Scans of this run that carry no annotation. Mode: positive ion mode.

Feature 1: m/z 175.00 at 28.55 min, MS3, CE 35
strong (>30%): 157.960 129.964
medium (5-30%): 157.063

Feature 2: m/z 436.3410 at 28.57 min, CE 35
strong (>30%): 391.026
medium (5-30%): 384.745 428.444 418.062

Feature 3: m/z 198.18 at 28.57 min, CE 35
strong (>30%): 121.062 96.875 106.983 68.997 128.111 180.023 82.998 110.911 95.033 156.132
medium (5-30%): 99.961 81.011 181.154 139.148 135.126 124.965 157.022 84.010 155.179 78.962 127.022 174.956

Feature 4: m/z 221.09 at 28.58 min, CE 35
strong (>30%): 175.008
medium (5-30%): 204.054
weak (<5%): 203.079

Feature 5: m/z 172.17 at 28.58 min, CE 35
strong (>30%): 130.853
medium (5-30%): 153.915 155.007 125.912 163.004

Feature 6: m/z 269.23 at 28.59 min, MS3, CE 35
strong (>30%): 213.136 212.129
weak (<5%): 253.103

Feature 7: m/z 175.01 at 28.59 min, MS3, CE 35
strong (>30%): 158.028 129.945
medium (5-30%): 156.979
weak (<5%): 93.886

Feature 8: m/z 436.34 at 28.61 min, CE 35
strong (>30%): 390.974
weak (<5%): 408.841 418.113 407.677

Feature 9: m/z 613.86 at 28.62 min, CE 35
strong (>30%): 564.553 570.429 597.364 546.304
medium (5-30%): 584.629 392.237 252.225 445.197 604.494 339.020 304.774 481.872 509.491 411.029 600.478

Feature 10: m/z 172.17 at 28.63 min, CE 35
strong (>30%): 130.856 154.073
medium (5-30%): 136.964 157.883 143.906
weak (<5%): 154.899

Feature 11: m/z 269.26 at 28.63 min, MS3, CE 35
strong (>30%): 213.156 212.111
medium (5-30%): 253.144

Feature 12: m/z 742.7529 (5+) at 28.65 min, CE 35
strong (>30%): 1986.139 870.551 1964.508 1925.625 899.088 727.293 732.454 1972.744 884.447 880.347 1967.144 1982.672
medium (5-30%): 730.855 889.589 1958.652 885.068 1998.285 830.716 845.115 1985.488 1994.673 723.267

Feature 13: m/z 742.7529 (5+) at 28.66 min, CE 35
strong (>30%): 1994.611 870.367 1963.250 898.970 1954.315 884.671 1984.444 1977.476 1988.107 727.352
medium (5-30%): 1983.136 860.161 866.098 894.576 730.633 889.515 1970.082 1986.479 723.570 1924.326 869.518 1968.535

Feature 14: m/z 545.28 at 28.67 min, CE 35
strong (>30%): 365.290
medium (5-30%): 527.556 383.439 366.258
weak (<5%): 347.096 191.064 529.834 470.363 536.385 478.811 522.179

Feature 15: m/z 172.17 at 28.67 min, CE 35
strong (>30%): 130.830
medium (5-30%): 153.978
weak (<5%): 148.872

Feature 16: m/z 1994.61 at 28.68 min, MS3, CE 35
strong (>30%): 1930.243 1921.355
medium (5-30%): 1858.708 1960.744 1938.517 1926.444 1918.510 1912.715 1974.300 1948.952 1979.348 1991.177 1951.911 1978.090 1910.223 1931.085 1936.284 1956.205
weak (<5%): 1833.616 1987.215 1982.452 1990.176

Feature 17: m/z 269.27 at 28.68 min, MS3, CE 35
strong (>30%): 213.178 212.236
weak (<5%): 155.235

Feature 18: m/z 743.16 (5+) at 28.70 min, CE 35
strong (>30%): 884.629 898.822 870.378 894.428 732.319 1993.224 708.297 1959.889 1975.103 1940.950
medium (5-30%): 727.026 845.250 790.050 880.330 730.954 727.675 871.032 1932.833 704.601 715.747 865.761 899.723

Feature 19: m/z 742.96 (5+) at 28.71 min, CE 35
strong (>30%): 1948.123 898.740 870.382 1966.877 1967.908 866.236 1999.757 1942.422 884.865 1930.089 894.263
medium (5-30%): 1935.167 1928.356 704.607 899.378 1889.053 723.227 716.060 1988.355 1993.975 880.219 1987.263

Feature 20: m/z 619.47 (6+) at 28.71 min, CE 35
strong (>30%): 708.396 711.915 688.520
medium (5-30%): 692.175 1993.828 704.772 590.536 1967.376 1973.796
weak (<5%): 715.794 1961.177 709.389 693.069 1915.931 1979.021 719.170

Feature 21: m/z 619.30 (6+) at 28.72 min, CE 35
strong (>30%): 711.937 708.288
medium (5-30%): 688.475 1992.690 692.072 590.448 704.693 1961.755 1984.831 859.772 1985.839 1973.873 716.057 719.255
weak (<5%): 1966.797 1990.427 677.191 709.214 713.102 1963.640 684.889 1982.376

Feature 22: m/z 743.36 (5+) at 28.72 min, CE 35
strong (>30%): 870.380 898.979 727.119 884.469 885.072 732.397
medium (5-30%): 730.786 880.234 708.394 715.748 894.612 830.722 889.749 790.099 704.511 865.642 727.746 845.080 712.251 831.491 860.045 1952.607

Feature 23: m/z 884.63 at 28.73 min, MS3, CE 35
strong (>30%): 841.047 871.276 874.261 846.053 868.699
medium (5-30%): 842.140 637.318 861.316 875.052 826.484 872.012 481.311 859.591 869.662 590.308 828.601 665.282 780.200 769.547 462.114 714.494 851.322

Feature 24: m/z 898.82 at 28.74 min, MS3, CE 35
strong (>30%): 885.557 809.177 859.768 858.076 855.224 760.898
medium (5-30%): 883.861 765.046 830.556 767.697 826.003 833.657 874.817 869.386 798.942 750.169 784.470 788.679 785.794 878.616 509.491 850.974

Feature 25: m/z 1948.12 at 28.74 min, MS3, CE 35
strong (>30%): 1945.255
medium (5-30%): 1927.919 1876.973 1938.526
weak (<5%): 1838.282

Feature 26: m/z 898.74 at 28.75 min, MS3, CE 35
strong (>30%): 880.336 819.400 883.070 833.936 884.409 853.484 828.709 727.395 839.240 786.916 776.487 789.989 537.589
medium (5-30%): 520.481 641.284 808.631 817.850 749.657 327.177 811.461 886.022

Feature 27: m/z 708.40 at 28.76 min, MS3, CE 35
strong (>30%): 695.758 672.975 655.924 666.441 658.153 683.007 661.868
medium (5-30%): 673.905 531.362 335.320 309.795 594.237 595.070 547.099 614.957 381.488 379.426 353.235 663.092 592.607
weak (<5%): 221.171 363.533

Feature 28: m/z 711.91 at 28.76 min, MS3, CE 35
strong (>30%): 688.484 701.226 696.326 695.679 673.792 684.496 659.792 645.275
medium (5-30%): 692.486 698.466 664.302 697.477 691.871 693.302 381.232 605.625 667.177 628.842 668.319 681.278 216.079
weak (<5%): 642.403

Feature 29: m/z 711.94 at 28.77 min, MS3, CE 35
strong (>30%): 695.996 699.261 701.120 684.418
medium (5-30%): 697.534 691.859 659.683 639.487 686.885 688.271 676.863 510.599 673.806
weak (<5%): 596.604 622.000 656.449 572.752 382.479 575.730

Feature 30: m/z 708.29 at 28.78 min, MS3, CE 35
strong (>30%): 695.910 688.307 661.530
medium (5-30%): 691.928 692.611 696.953 686.873 680.246 699.704 669.953 697.630 592.012 689.051 630.563 335.359 655.922 216.188 353.304 542.977 681.081 652.337
weak (<5%): 658.635

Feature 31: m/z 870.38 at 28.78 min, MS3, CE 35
strong (>30%): 827.394 820.979 764.119 831.473 840.118 790.940 850.157
medium (5-30%): 861.677 778.229 846.668 769.986 816.560 828.317 761.767 857.147 809.331 819.361 682.982 854.571 837.859 822.783 509.254

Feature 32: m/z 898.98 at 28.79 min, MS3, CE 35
strong (>30%): 825.972 801.053 790.099 764.023 890.112 879.576 798.867 714.813 643.175
medium (5-30%): 861.977 882.070 760.387 538.481 883.480 850.938 731.518 884.588 595.214 804.379 338.946 820.706 669.473

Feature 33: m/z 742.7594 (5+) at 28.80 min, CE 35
strong (>30%): 899.079 884.777 870.369 1947.708 732.415 1986.316 727.092
medium (5-30%): 715.833 704.465 1933.407 790.224 1969.952 894.591 865.930 1984.408 830.720 845.018 1978.518 1922.667 708.435 730.865 880.100

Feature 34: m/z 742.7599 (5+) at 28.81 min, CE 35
strong (>30%): 884.526 898.911 870.417 1979.495 830.898 732.454 1967.593
medium (5-30%): 727.440 880.169 726.801 1950.221 704.256 1971.824 894.372 730.465 1902.813 1824.732 715.506 865.716 889.715 1997.984 1978.612

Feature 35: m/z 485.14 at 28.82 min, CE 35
strong (>30%): 305.180 322.987
medium (5-30%): 370.044
weak (<5%): 340.950 322.305 403.652 398.920 458.658

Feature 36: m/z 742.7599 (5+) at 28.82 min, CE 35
strong (>30%): 1979.462
medium (5-30%): 727.428 884.800 1992.493 1991.266 899.509 898.811 732.358 1944.866 870.789 1999.102 730.526 708.173 1958.395 880.032 870.037 1969.815 790.142 1956.473
weak (<5%): 1971.960 1951.540 1910.652

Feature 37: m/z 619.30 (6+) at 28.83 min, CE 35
strong (>30%): 711.870 708.306 1979.910
medium (5-30%): 1938.641 688.399 1972.901 1998.287 1970.605 1918.916 860.117 704.796 691.903 590.500 1976.381 1973.575 1952.927 1963.230 1944.416 1974.920
weak (<5%): 685.134 1985.348 1996.242

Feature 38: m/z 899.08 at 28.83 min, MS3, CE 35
strong (>30%): 790.110 885.771 816.278 620.991 537.069
medium (5-30%): 756.083

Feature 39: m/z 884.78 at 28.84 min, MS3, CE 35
strong (>30%): 868.989 873.113 870.992 844.792 841.020 799.864
medium (5-30%): 806.723 816.831 680.528 837.002 851.327 750.942 819.281 843.976 828.378 809.089 877.122 682.584 805.589 829.509 427.960 519.473

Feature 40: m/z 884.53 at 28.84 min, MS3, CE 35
strong (>30%): 775.440 873.725 750.943 866.290 868.974 828.258 564.365 716.696 795.441
medium (5-30%): 537.162 366.299 768.774 600.701

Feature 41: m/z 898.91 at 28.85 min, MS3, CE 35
strong (>30%): 859.948 812.646 851.338 809.332 685.009 885.867 884.954
medium (5-30%): 680.572 826.819 881.128 509.087 811.523 386.442 474.661 538.532 816.927

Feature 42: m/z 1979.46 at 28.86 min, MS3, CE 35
strong (>30%): 1925.238 1958.240 1968.915 1917.203 1975.142
medium (5-30%): 1971.147 1936.470 1934.082 1941.328 1928.292 1966.100 1972.938 1895.447 1954.042 1943.335 1969.972 1883.139 1933.238 1939.603 1781.368 1963.196 1891.282

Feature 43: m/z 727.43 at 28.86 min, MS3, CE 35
strong (>30%): 707.134 706.414 716.156 672.821
medium (5-30%): 718.460 512.925 372.209 697.629 719.089 712.262 348.963 713.232
weak (<5%): 502.605

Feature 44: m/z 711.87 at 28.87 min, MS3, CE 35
strong (>30%): 695.978 673.441 675.723 701.134 684.444
medium (5-30%): 691.504 676.596 381.357 696.718 697.769 600.201 542.779 685.055
weak (<5%): 659.798 618.815 670.423 664.316

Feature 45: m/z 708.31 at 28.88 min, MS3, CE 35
strong (>30%): 695.342
medium (5-30%): 363.203

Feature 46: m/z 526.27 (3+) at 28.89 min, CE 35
strong (>30%): 463.051 638.591 629.597 693.858 468.861
medium (5-30%): 694.616 497.040 685.260 514.680 456.964 702.744 490.801 502.851 648.263 610.408 639.496 574.177
weak (<5%): 628.418 598.923 448.031 543.312 511.898

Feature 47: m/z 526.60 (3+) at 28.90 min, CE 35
strong (>30%): 463.018 638.621 693.879 468.832
medium (5-30%): 629.680 496.878 685.120 694.719 490.834 514.992 702.785 456.864 574.061 502.869 648.366 610.196 639.546 457.502 448.352 487.593 630.547 649.498

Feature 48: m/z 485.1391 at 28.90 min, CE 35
strong (>30%): 305.150 322.931 467.131
medium (5-30%): 369.308 469.569 441.427 411.240 478.379 408.895
weak (<5%): 367.299 312.123 341.296 371.270 172.033 448.982 209.148 370.143

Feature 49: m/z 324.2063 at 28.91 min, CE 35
strong (>30%): 268.177
weak (<5%): 212.101

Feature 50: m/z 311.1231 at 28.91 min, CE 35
strong (>30%): 181.981
medium (5-30%): 165.006 294.162 293.127
weak (<5%): 136.070

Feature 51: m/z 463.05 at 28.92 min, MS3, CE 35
strong (>30%): 456.807 369.998
medium (5-30%): 439.288 433.241 399.648 361.332 382.472 448.128 424.166 268.138 451.696 384.124 451.084 406.375 457.512 445.484 353.330 191.887 412.346 277.063 302.096
weak (<5%): 356.634

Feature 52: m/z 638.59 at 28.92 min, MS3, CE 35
strong (>30%): 629.615 594.001 543.851
medium (5-30%): 353.333 584.989 371.319 594.672 581.936 517.498 612.110 478.876 537.690 471.844 604.266 630.611 628.460 581.067 320.377 621.149 534.461 223.153 526.558

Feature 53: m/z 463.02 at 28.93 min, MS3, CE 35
strong (>30%): 427.407 456.910 418.686 433.296
medium (5-30%): 424.018 438.988 428.887 420.963 360.920 240.971 390.682 410.647 369.692 186.079 448.115 305.598 370.300 393.406 298.845 371.585 405.278 430.279

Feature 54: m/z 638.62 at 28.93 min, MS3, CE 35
strong (>30%): 543.670 630.216 603.730 629.370 458.556 620.546
medium (5-30%): 628.574 485.211 593.795 585.082 448.480 572.756 200.123 580.073 632.134 369.426 443.334 243.231 240.301 424.593 534.824
weak (<5%): 242.092

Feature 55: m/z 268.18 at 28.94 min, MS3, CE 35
strong (>30%): 212.034
medium (5-30%): 252.043

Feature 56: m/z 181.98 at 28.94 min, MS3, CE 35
strong (>30%): 165.005
medium (5-30%): 136.028

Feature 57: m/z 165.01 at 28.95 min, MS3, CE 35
strong (>30%): 146.945
medium (5-30%): 118.921 122.831 121.110 136.980

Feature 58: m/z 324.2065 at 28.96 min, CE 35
strong (>30%): 268.158
weak (<5%): 212.124 307.179

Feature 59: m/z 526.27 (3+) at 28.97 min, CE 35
strong (>30%): 463.067 638.616 693.905 468.786 685.050
medium (5-30%): 514.554 629.634 496.936 457.074 490.908 702.667 502.919 622.656 573.988 694.664 565.642 469.645 744.653 448.338 641.579 543.456 648.419

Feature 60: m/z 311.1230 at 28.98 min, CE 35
strong (>30%): 181.977
medium (5-30%): 164.914 294.133
weak (<5%): 136.090 293.015

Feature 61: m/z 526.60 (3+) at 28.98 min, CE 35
strong (>30%): 463.042 694.168 638.500 629.743
medium (5-30%): 490.763 468.822 497.161 457.191 685.277 514.255 702.659 503.207 649.575 515.036 639.413 463.847 594.161 448.766 573.868 513.139 469.681 648.427

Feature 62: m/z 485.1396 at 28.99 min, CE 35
strong (>30%): 476.392 441.193 305.268 370.291 448.442
medium (5-30%): 468.529 323.077 465.936 466.675 467.476 338.086 308.718 413.134
weak (<5%): 431.081

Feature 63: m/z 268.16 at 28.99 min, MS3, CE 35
strong (>30%): 212.060
medium (5-30%): 252.160

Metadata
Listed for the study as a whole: food metagenome, blank sample
Mass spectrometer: LTQ-FT (Thermo Fisher Scientific)
This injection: food: Tofu; organism: food metagenome
Data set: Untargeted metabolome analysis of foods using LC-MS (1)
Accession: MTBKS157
